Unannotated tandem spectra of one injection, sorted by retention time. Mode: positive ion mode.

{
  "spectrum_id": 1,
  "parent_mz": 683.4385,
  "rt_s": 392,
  "peakList": [[90.9563,6.6],[139.0601,8.3],[226.8625,6.5],[226.9432,12.4],[254.9442,7.2],[265.9135,7.0],[284.0825,7.4],[336.9236,12.9],[339.3421,6.6],[345.2378,9.8],[362.8245,7.0],[365.0885,9.4],[389.1646,7.4],[407.1961,9.2],[409.1382,6.3],[414.0936,7.2],[419.1653,7.4],[420.8882,6.5],[480.2655,7.4],[666.8555,6.1],[680.4575,7.0],[683.4420,100.0]]
}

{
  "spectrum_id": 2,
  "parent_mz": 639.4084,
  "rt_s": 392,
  "peakList": [[77.0195,6.2],[90.9558,11.7],[158.9483,11.0],[216.0887,11.6],[226.9377,20.3],[264.9093,6.4],[265.9999,8.4],[283.2518,11.0],[307.2061,8.3],[320.0435,6.5],[334.8539,9.0],[360.3126,6.7],[397.2680,7.9],[419.1763,6.2],[420.3094,7.4],[437.2493,6.7],[438.1777,7.9],[442.9067,7.1],[574.2448,6.5],[581.3933,6.5],[636.4197,6.7],[639.4100,100.0]]
}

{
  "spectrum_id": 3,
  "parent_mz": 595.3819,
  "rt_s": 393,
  "peakList": [[158.9456,8.2],[174.9412,4.7],[184.8739,12.0],[200.0918,7.8],[202.8842,7.0],[213.0472,6.1],[226.9418,7.0],[252.8709,10.9],[253.0940,5.0],[258.9280,7.4],[294.9938,5.0],[320.8625,8.1],[325.0261,5.0],[330.9677,5.3],[337.1851,5.8],[338.3040,7.4],[419.0373,7.1],[467.3537,5.9],[510.8789,5.3],[521.2344,5.5],[592.3301,8.2],[595.3804,100.0]]
}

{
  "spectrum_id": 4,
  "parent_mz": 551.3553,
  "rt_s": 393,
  "peakList": [[99.0265,8.5],[162.9248,5.2],[209.0779,9.8],[256.2486,4.8],[289.8400,4.6],[315.1009,7.0],[353.0785,8.1],[382.0417,3.7],[396.2274,7.0],[412.8193,5.0],[424.9439,3.9],[438.2587,7.0],[447.1561,5.9],[465.2389,4.4],[548.3947,8.0],[551.3519,100.0]]
}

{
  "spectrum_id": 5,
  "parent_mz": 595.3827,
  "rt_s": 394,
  "peakList": [[124.0349,7.1],[184.8761,32.8],[185.8719,7.5],[195.9847,7.5],[213.0402,7.0],[224.8709,6.2],[237.0900,7.3],[252.8669,51.9],[253.1006,7.3],[299.2512,7.1],[311.2916,9.1],[320.8585,17.5],[324.8256,8.0],[331.1640,9.6],[334.0003,7.8],[377.2669,7.1],[388.8461,7.8],[400.2429,8.0],[409.1053,9.8],[420.1032,6.6],[592.5668,7.1],[595.3781,100.0]]
}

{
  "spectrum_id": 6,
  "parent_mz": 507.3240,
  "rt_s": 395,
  "peakList": [[90.9495,8.0],[122.0076,6.8],[128.0341,8.7],[133.0686,4.4],[184.8777,4.4],[283.2475,9.3],[300.9481,6.1],[326.2480,5.9],[346.7872,8.4],[347.7924,4.9],[411.0998,6.1],[419.0925,4.6],[433.1384,9.9],[437.1750,6.8],[437.2595,14.3],[438.9940,8.0],[443.2491,4.6],[456.2397,4.6],[491.1069,4.4],[493.2760,7.0],[504.3493,8.0],[507.3314,100.0]]
}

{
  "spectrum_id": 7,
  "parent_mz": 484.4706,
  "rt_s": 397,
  "peakList": [[80.9281,6.3],[88.0580,28.0],[97.0429,6.3],[102.0718,18.3],[113.0433,6.3],[128.9432,6.3],[175.0189,6.7],[211.0306,7.6],[212.2292,7.1],[228.2220,100.0],[246.2292,9.1],[255.2222,35.1],[256.2294,6.8],[256.2572,13.3],[257.2571,17.0],[282.8218,6.5],[283.2534,85.4],[284.2582,35.1],[303.1833,5.7],[437.2639,17.3],[482.4555,6.5],[484.4648,61.0]]
}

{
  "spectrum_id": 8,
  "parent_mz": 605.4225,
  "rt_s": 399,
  "peakList": [[91.9586,4.6],[128.9384,10.6],[139.0179,6.0],[158.9470,6.5],[196.0077,4.6],[200.9394,100.0],[200.9694,10.3],[206.0799,5.8],[206.8807,4.9],[227.1138,6.1],[255.1833,5.8],[326.2777,4.3],[335.1361,5.1],[336.1432,6.2],[336.9212,19.3],[352.8274,6.1],[360.3074,4.6],[396.3960,4.8],[440.3297,9.7],[544.3356,4.6],[561.4955,4.8],[605.4170,44.2]]
}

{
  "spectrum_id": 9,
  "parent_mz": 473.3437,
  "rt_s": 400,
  "peakList": [[166.9581,9.0],[174.9441,11.7],[184.8767,14.9],[185.8746,8.5],[200.9398,44.3],[201.9455,17.4],[210.1358,9.0],[225.0969,9.5],[226.8620,11.4],[226.9330,9.9],[250.1668,6.5],[250.8771,10.9],[284.8013,8.0],[471.2692,7.5],[471.3282,20.9],[473.3418,100.0]]
}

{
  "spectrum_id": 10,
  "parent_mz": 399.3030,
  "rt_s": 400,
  "peakList": [[107.0241,7.5],[128.9387,15.8],[134.0497,8.0],[147.0656,8.2],[209.0717,8.7],[276.1523,8.4],[287.1205,8.2],[322.2185,6.8],[399.3040,100.0]]
}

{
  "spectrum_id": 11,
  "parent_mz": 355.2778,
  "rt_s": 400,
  "peakList": [[76.9828,16.2],[78.9651,10.7],[80.9278,7.8],[81.0553,13.7],[90.9634,7.8],[94.9965,7.8],[96.9739,8.4],[101.0237,15.2],[107.0674,10.7],[109.0135,8.2],[109.0835,14.3],[137.0499,9.6],[172.0706,10.4],[173.0986,7.4],[217.0709,14.1],[217.1729,8.0],[226.9458,8.4],[247.1598,7.6],[276.2019,9.2],[286.9766,14.1],[295.2484,10.0],[355.2792,100.0]]
}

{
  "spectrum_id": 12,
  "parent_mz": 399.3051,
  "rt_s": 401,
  "peakList": [[149.0403,9.4],[186.8761,8.2],[212.2207,9.4],[217.1481,8.4],[226.2467,7.1],[297.2335,11.2],[353.2503,8.7],[375.1455,7.9],[397.1897,5.9],[399.3041,100.0]]
}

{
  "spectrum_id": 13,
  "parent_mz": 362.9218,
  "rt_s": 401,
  "peakList": [[84.0609,10.5],[90.9575,100.0],[127.0209,9.8],[149.0488,8.4],[158.9491,84.5],[184.8779,8.7],[187.1305,9.6],[226.9430,26.5],[227.0140,11.0],[231.1555,13.2],[252.8642,5.0],[264.1562,6.8],[304.0815,5.9],[329.1662,6.4],[343.2914,9.1],[347.3535,7.1],[360.3239,28.8],[361.1461,9.8],[361.2585,29.4]]
}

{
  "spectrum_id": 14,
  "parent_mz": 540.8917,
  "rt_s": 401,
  "peakList": [[136.0619,4.2],[178.9740,6.2],[200.9414,100.0],[201.9424,5.1],[202.9449,11.6],[206.9129,4.8],[211.1604,5.2],[226.8697,8.1],[226.9340,4.9],[256.2574,23.6],[273.1703,4.7],[281.0374,5.5],[283.2500,4.9],[284.2557,5.9],[284.2862,8.2],[285.2842,5.1],[292.8713,7.9],[302.0492,4.2],[311.1479,5.1],[311.2841,19.4],[336.9485,4.6],[362.8474,5.6]]
}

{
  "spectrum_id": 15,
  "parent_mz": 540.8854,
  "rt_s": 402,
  "peakList": [[88.0573,16.4],[121.0455,5.3],[144.9327,7.5],[184.8806,5.9],[200.9406,100.0],[226.8665,5.8],[256.2541,19.5],[257.2600,7.3],[258.1943,5.9],[282.2838,5.8],[284.2844,9.3],[285.3205,6.2],[289.1798,6.4],[299.0629,5.3],[309.2781,7.3],[311.2888,12.0],[312.2878,12.6],[321.1622,5.3],[360.8506,5.9],[362.8403,6.5],[402.2589,5.6],[475.8047,5.5]]
}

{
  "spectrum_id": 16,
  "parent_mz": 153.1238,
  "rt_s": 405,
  "peakList": [[96.0604,5.1],[98.0633,4.1],[109.0605,5.3],[111.0752,15.6],[112.0771,7.3],[125.0891,10.3],[153.1233,100.0]]
}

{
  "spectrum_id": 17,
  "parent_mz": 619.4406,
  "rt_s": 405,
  "peakList": [[90.9565,14.5],[183.0960,14.2],[193.0695,10.8],[201.9520,15.1],[226.9341,21.6],[237.0967,10.8],[254.8945,13.0],[284.7878,14.2],[295.0332,17.0],[311.2912,32.7],[329.9453,11.7],[344.2211,12.0],[354.2958,10.8],[393.9789,14.8],[413.9708,12.7],[435.0187,14.8],[455.9988,13.6],[477.9882,13.0],[540.0090,58.6],[542.0157,10.8],[548.0793,10.5],[619.4410,100.0]]
}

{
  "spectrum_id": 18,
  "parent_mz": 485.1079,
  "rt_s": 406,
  "peakList": [[79.0333,22.0],[90.9569,21.5],[128.9354,21.5],[140.0535,20.9],[142.9401,16.7],[149.9389,19.4],[154.9567,22.0],[164.9197,21.5],[184.8736,18.3],[229.2197,19.4],[277.1809,26.2],[283.2317,18.3],[283.2588,52.3],[284.2529,35.1],[297.2789,23.0],[315.1244,19.9],[351.2444,19.4],[437.2609,44.0],[438.2691,22.5],[482.2615,27.8],[482.3259,19.9],[485.1093,100.0]]
}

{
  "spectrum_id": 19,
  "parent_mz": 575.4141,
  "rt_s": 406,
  "peakList": [[90.9568,6.7],[128.9380,5.9],[151.1208,5.6],[200.9403,19.8],[201.9414,5.3],[240.0548,5.9],[266.9172,5.0],[267.2602,5.3],[277.1273,5.6],[320.1956,6.7],[331.1917,7.6],[344.8999,7.2],[435.2679,5.5],[437.2667,8.7],[444.3268,7.8],[485.3927,6.7],[499.3238,5.0],[564.3685,5.5],[572.5182,6.7],[573.4026,11.4],[573.4575,6.2],[575.4093,100.0]]
}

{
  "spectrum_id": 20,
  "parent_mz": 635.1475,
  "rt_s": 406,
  "peakList": [[90.9584,36.0],[158.9494,48.2],[184.8797,16.5],[203.0150,8.5],[224.8700,8.7],[226.8699,14.8],[226.9393,100.0],[294.2380,7.5],[294.8525,19.5],[296.8603,8.9],[307.1761,8.9],[339.1951,11.3],[362.8512,14.8],[362.9167,14.4],[371.1576,8.7],[458.2991,8.2],[517.2063,8.2],[595.1753,8.5],[632.3083,13.9],[632.4414,10.1],[633.4203,19.8],[633.5035,8.0]]
}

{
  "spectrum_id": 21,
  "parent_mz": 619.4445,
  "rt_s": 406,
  "peakList": [[99.9695,13.6],[106.9476,13.6],[158.9465,25.4],[171.1346,17.0],[193.1351,15.9],[226.9367,20.1],[258.9345,18.6],[283.8055,14.4],[289.9332,25.0],[311.2800,14.0],[368.0290,15.5],[371.9578,15.5],[374.1397,22.7],[377.2438,16.3],[428.0077,17.0],[526.8429,15.9],[539.9974,53.8],[558.0104,25.0],[616.3739,16.7],[617.2701,16.7],[617.4209,14.8],[619.4387,100.0]]
}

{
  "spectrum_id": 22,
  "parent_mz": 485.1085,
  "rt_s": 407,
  "peakList": [[88.0552,11.0],[90.9521,8.1],[120.0682,14.1],[128.9454,8.4],[158.9495,10.0],[185.1169,10.0],[193.0185,8.1],[211.0268,12.2],[213.0042,8.4],[216.1307,7.7],[228.2292,9.3],[234.8980,7.9],[240.2532,9.1],[246.2349,10.5],[278.9902,8.1],[311.2752,10.8],[319.1245,8.9],[351.0648,10.3],[437.2551,34.0],[438.2740,12.2],[471.3057,8.4],[485.1081,100.0]]
}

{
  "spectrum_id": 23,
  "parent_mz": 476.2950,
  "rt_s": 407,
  "peakList": [[101.0567,7.1],[135.0681,9.3],[184.8734,4.7],[200.9422,9.2],[212.1757,4.6],[233.1031,3.9],[237.1009,3.6],[241.2251,5.6],[271.1152,3.6],[276.1600,4.6],[308.2910,5.7],[334.9752,5.4],[336.9229,4.2],[413.1454,5.0],[418.2160,5.3],[420.2214,11.1],[429.3243,6.0],[443.3710,3.9],[473.3420,17.3],[474.2771,24.8],[474.3490,13.9],[476.2945,100.0]]
}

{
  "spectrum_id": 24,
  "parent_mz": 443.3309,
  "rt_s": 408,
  "peakList": [[128.9366,9.3],[147.0597,7.0],[159.0198,7.4],[186.9040,6.9],[195.9580,5.1],[200.1071,4.1],[238.9313,4.8],[239.0146,5.5],[240.2239,5.7],[299.0551,4.5],[302.8613,5.5],[343.1821,5.1],[359.1308,5.1],[377.2472,6.5],[395.2497,6.0],[427.0464,5.3],[440.3585,6.7],[441.3082,4.1],[443.3312,100.0]]
}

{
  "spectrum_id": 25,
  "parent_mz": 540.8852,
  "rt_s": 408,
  "peakList": [[88.0590,4.1],[90.9570,19.0],[102.0747,4.6],[124.0690,5.5],[149.0892,5.2],[184.8778,10.2],[200.9400,100.0],[237.1148,4.5],[256.2545,34.7],[257.2606,7.3],[283.2574,18.7],[284.2871,16.1],[285.3066,4.7],[287.3023,4.5],[299.3509,4.6],[302.2976,8.0],[309.2725,6.3],[311.2857,42.5],[312.2868,7.9],[347.1522,4.7],[407.2368,12.8],[538.3786,4.6]]
}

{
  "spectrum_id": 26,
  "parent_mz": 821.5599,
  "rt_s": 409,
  "peakList": [[158.9470,20.3],[184.8764,11.7],[200.9427,11.9],[221.9490,6.7],[238.1612,6.8],[242.9292,6.8],[280.0054,5.8],[310.9217,10.9],[336.9209,12.3],[352.7742,6.3],[374.8954,5.8],[378.9135,12.6],[410.7551,6.7],[412.7568,6.7],[413.1453,6.1],[415.7826,7.5],[482.7135,6.7],[514.9049,13.7],[569.1484,7.7],[597.0606,6.1],[620.7264,6.5],[821.5549,100.0]]
}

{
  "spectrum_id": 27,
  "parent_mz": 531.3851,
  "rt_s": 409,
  "peakList": [[80.9248,4.7],[81.0496,4.3],[90.9571,7.1],[155.0754,4.8],[158.9465,5.2],[159.9545,4.0],[189.0005,6.2],[190.9128,4.1],[200.9427,12.6],[207.0875,4.2],[213.0347,4.1],[257.0327,4.5],[260.0447,5.8],[273.0293,4.4],[283.2571,33.3],[284.2501,8.7],[311.2447,4.7],[311.2874,9.0],[461.3585,4.5],[465.2067,4.2],[529.5107,5.9],[531.3854,100.0]]
}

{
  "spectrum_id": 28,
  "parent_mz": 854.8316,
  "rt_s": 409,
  "peakList": [[90.9574,15.4],[174.9391,13.3],[184.8741,7.4],[200.9393,18.8],[201.9444,7.9],[226.9438,35.2],[242.9303,51.5],[310.9174,56.2],[357.1509,9.0],[378.9098,100.0],[404.9032,7.9],[438.1904,8.3],[446.8884,19.4],[448.9488,9.2],[514.5853,9.2],[514.8814,19.9],[514.9238,9.0],[582.8822,15.8],[666.8473,9.2],[722.7266,8.8],[747.2198,9.5],[851.5356,9.2]]
}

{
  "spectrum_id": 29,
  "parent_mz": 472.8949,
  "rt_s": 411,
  "peakList": [[95.0703,16.4],[132.9699,11.1],[137.0872,13.2],[140.9418,15.3],[198.1427,11.5],[198.9805,11.5],[200.9397,100.0],[201.9411,17.8],[217.1800,14.3],[237.0857,19.9],[240.2101,13.2],[262.8552,11.5],[266.1670,29.3],[305.1570,11.5],[354.2955,11.5],[363.1555,13.2],[411.2657,15.7],[418.2265,12.9],[422.3489,11.5],[437.7969,16.0],[471.2286,12.9],[471.3288,98.3]]
}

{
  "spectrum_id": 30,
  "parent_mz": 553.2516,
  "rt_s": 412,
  "peakList": [[90.9586,3.7],[128.9366,1.5],[157.0508,1.5],[184.1015,2.2],[200.9387,1.5],[282.2779,2.6],[283.2507,3.6],[285.0970,1.5],[302.0401,1.7],[311.2923,1.9],[353.2580,1.3],[405.2669,1.9],[419.1674,7.1],[420.2123,2.2],[437.2523,1.5],[443.2286,1.4],[486.9866,1.7],[505.2357,1.8],[544.7693,1.6],[550.6273,19.2],[551.6266,7.2],[553.2548,100.0]]
}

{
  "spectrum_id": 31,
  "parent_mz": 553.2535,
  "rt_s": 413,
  "peakList": [[85.0792,1.9],[200.9337,1.9],[226.9408,2.9],[249.1418,1.8],[281.9791,1.9],[299.3514,1.9],[311.2757,1.8],[313.1722,5.5],[349.2042,2.1],[399.2732,1.7],[419.1735,5.4],[420.1886,5.4],[437.1841,1.7],[437.2562,2.6],[518.3441,1.8],[538.2957,1.8],[550.4426,1.9],[550.6265,15.9],[551.2930,2.1],[551.3311,2.3],[551.6241,14.8],[553.2535,100.0]]
}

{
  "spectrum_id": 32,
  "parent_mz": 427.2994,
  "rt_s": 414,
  "peakList": [[90.9577,86.4],[158.9510,76.3],[180.0380,5.3],[184.8755,11.8],[226.9402,40.1],[233.1741,6.4],[270.0902,11.2],[298.0481,5.7],[301.1372,8.3],[317.1298,7.7],[357.1398,8.6],[358.1481,7.2],[367.1639,5.7],[405.2982,8.1],[425.2876,30.5],[427.3027,100.0]]
}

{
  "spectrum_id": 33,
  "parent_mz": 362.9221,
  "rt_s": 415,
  "peakList": [[90.9563,96.4],[91.0360,4.3],[138.0186,4.5],[158.9501,100.0],[171.0054,3.1],[176.9668,4.3],[178.9562,3.4],[180.8970,3.4],[184.8752,7.2],[224.9990,4.3],[226.8628,4.5],[226.9415,28.0],[227.9362,6.8],[249.1007,2.9],[277.1612,2.6],[295.1036,3.5],[347.0942,3.1],[360.1920,3.3],[360.3112,3.7],[361.1339,3.6],[361.2355,5.1],[361.3168,3.5]]
}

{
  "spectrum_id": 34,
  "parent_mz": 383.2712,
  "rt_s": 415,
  "peakList": [[79.0360,10.7],[123.0258,7.5],[133.0499,7.5],[184.8758,8.7],[187.0777,7.1],[218.9089,6.8],[221.1629,8.9],[254.8705,6.6],[269.1049,6.8],[315.0549,14.6],[324.3223,9.3],[340.3528,5.5],[383.2678,100.0]]
}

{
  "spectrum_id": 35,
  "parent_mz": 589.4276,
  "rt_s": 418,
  "peakList": [[151.0525,10.3],[158.9593,12.6],[177.0728,9.7],[182.8836,13.7],[184.8737,14.7],[202.8869,11.1],[230.9201,12.1],[252.8658,41.6],[268.9524,11.3],[277.1798,9.5],[283.2537,9.5],[318.8634,9.2],[354.8427,10.0],[357.1428,10.0],[387.7955,9.5],[388.8435,10.8],[453.2529,9.5],[526.3741,9.2],[577.8546,10.3],[587.4043,11.8],[587.5563,37.1],[589.4334,100.0]]
}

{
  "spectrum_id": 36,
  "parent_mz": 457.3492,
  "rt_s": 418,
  "peakList": [[97.0496,5.7],[107.0297,3.9],[113.0930,3.6],[119.0705,4.8],[135.0641,3.6],[149.0221,6.4],[182.8761,4.7],[184.8751,17.0],[185.8747,7.9],[189.0132,4.2],[196.0137,4.0],[212.0538,4.2],[240.2227,3.8],[252.8630,3.0],[326.0941,3.0],[386.2654,3.8],[390.0958,3.6],[417.1862,8.4],[419.2912,5.2],[439.3819,5.7],[455.2697,8.4],[457.3501,100.0]]
}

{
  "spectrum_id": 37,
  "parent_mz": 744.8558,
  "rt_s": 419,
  "peakList": [[83.0441,2.8],[90.9595,5.5],[140.0500,3.0],[158.9518,3.4],[200.9394,100.0],[201.9445,7.1],[226.9382,12.2],[281.0538,2.7],[295.0081,2.6],[335.1180,3.4],[336.9199,58.7],[351.1294,3.2],[378.9075,6.0],[382.9295,2.6],[404.8353,4.2],[404.9104,17.2],[446.8941,3.0],[499.1440,3.0],[644.5853,2.9],[650.8588,3.5],[683.6303,3.2],[718.4810,3.0]]
}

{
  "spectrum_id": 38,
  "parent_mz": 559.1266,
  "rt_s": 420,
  "peakList": [[83.0415,7.1],[128.9373,10.1],[158.9547,11.0],[200.9376,7.0],[216.9339,7.8],[218.0097,6.0],[225.1066,6.6],[226.9392,20.7],[256.2478,7.0],[268.8564,6.4],[281.0916,6.0],[283.2527,15.6],[284.2601,7.5],[286.9941,10.3],[311.2845,10.5],[323.2384,6.2],[357.1462,10.3],[359.2123,6.0],[493.2876,8.2],[556.5308,6.3],[557.4352,6.6],[559.1300,100.0]]
}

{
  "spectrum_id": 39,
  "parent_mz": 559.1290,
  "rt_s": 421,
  "peakList": [[75.0241,2.3],[80.9262,2.0],[90.9564,7.3],[128.9352,6.6],[132.9473,2.3],[158.9489,4.0],[184.8768,1.8],[203.9020,2.4],[216.9314,3.2],[226.9389,7.3],[256.2552,3.1],[293.1639,3.7],[301.2047,4.1],[311.2909,4.1],[343.2218,2.0],[357.0612,2.4],[358.9421,1.8],[453.2506,2.4],[503.3782,2.1],[555.8718,2.9],[557.4431,3.5],[559.1278,100.0]]
}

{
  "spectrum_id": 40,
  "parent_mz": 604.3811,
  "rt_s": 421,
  "peakList": [[90.9546,2.6],[94.0174,1.3],[122.0162,1.3],[194.0090,1.4],[200.9391,33.5],[203.0999,1.5],[262.8497,1.6],[297.1045,1.5],[301.2090,1.4],[306.1652,1.2],[336.9240,1.3],[346.7816,1.3],[378.2004,1.5],[386.7394,1.2],[474.2337,1.4],[493.2561,1.4],[546.2881,1.8],[548.0777,1.5],[548.3207,6.1],[549.3232,1.8],[602.3652,6.1],[604.3798,100.0]]
}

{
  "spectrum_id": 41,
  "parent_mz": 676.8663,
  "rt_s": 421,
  "peakList": [[123.0646,3.3],[133.9655,2.8],[184.8727,2.7],[200.9395,100.0],[218.9442,3.0],[228.8632,3.0],[269.9277,2.5],[281.1240,2.7],[335.0648,2.6],[336.8790,3.0],[336.9209,27.7],[351.1254,3.1],[353.1705,3.3],[374.9881,3.0],[404.9095,5.8],[419.2018,2.3],[443.2026,2.4],[449.3190,2.7],[475.2229,2.8],[490.3979,2.3],[673.4331,2.8],[674.5128,2.7]]
}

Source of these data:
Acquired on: maXis
Time: 72 h anaerobic incubation
Extract: methanol
Run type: medium control
Strain: Propionibacterium acnes HL007PA1
Medium: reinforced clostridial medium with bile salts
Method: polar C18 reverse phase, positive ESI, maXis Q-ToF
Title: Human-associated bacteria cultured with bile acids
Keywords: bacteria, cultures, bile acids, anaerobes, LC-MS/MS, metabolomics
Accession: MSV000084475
